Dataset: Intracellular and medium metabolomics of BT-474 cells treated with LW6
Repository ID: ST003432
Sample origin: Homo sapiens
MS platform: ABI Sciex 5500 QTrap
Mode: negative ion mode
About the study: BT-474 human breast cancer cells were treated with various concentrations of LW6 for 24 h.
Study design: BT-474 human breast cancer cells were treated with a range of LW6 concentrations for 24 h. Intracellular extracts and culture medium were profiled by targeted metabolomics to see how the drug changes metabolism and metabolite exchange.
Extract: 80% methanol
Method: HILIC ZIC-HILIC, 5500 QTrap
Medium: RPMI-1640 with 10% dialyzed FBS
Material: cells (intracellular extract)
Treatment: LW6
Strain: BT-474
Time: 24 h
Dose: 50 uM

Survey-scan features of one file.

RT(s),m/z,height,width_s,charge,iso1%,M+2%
376,78.960,1.1e4,6,-,-,-
379,88.040,4.9e6,14,-,-,-
379,78.960,1.7e5,6,-,-,-
380,408.011,7.4e4,8,-,-,-
382,102.056,1.3e7,16,-,-,-
382,128.035,6.7e6,13,-,-,-
382,78.960,1.8e5,17,-,-,-
385,408.011,3.1e4,10,-,-,-
387,79.957,9.2e6,12,-,-,-
396,115.004,1.7e6,14,-,-,-
397,88.040,6.5e6,10,-,-,-
397,408.011,3.8e3,16,-,-,-
399,78.960,9.1e3,15,-,-,-
407,71.014,4.0e4,12,-,-,-
413,73.033,2.9e5,13,-,-,-
413,99.009,3.2e4,14,-,-,-
416,78.960,1.3e3,6,-,-,-
420,88.040,4.4e5,6,-,-,-
424,78.960,5.2e3,4,-,-,-
426,408.011,2.5e3,15,-,-,-
429,78.960,6.2e3,14,-,-,-
433,74.007,2.2e3,36,-,-,-
435,120.012,1.6e4,44,-,-,-
436,408.011,1.1e3,10,-,-,-
438,115.004,1.1e6,6,-,-,-
442,78.960,4.5e3,8,-,-,-
447,115.004,7.9e6,14,-,-,-
447,71.014,3.6e6,13,-,-,-
447,71.014,8.3e5,13,-,-,-
447,78.960,2.2e3,8,-,-,-
449,408.011,5.2e3,6,-,-,-
450,408.011,6.0e3,8,-,-,-
456,408.011,5.3e3,9,-,-,-
472,426.020,3.3e3,12,-,-,-
473,408.011,7.0e3,6,-,-,-
476,408.011,4.9e3,5,-,-,-
476,78.960,4.2e3,11,-,-,-
478,87.009,7.3e3,27,-,-,-
478,408.011,3.6e3,8,-,-,-
485,408.011,3.6e2,6,-,-,-
497,408.011,4.4e2,7,-,-,-
511,408.011,3.5e2,12,-,-,-
520,87.009,7.5e3,21,-,-,-
523,173.009,7.7e5,17,-,-,-
524,111.009,6.9e6,23,-,-,-
525,408.011,3.5e2,7,-,-,-
532,78.960,3.1e3,19,-,-,-
545,408.011,2.3e2,3,-,-,-
772,156.078,1.0e5,21,-,-,-
774,131.083,1.7e6,21,-,-,-
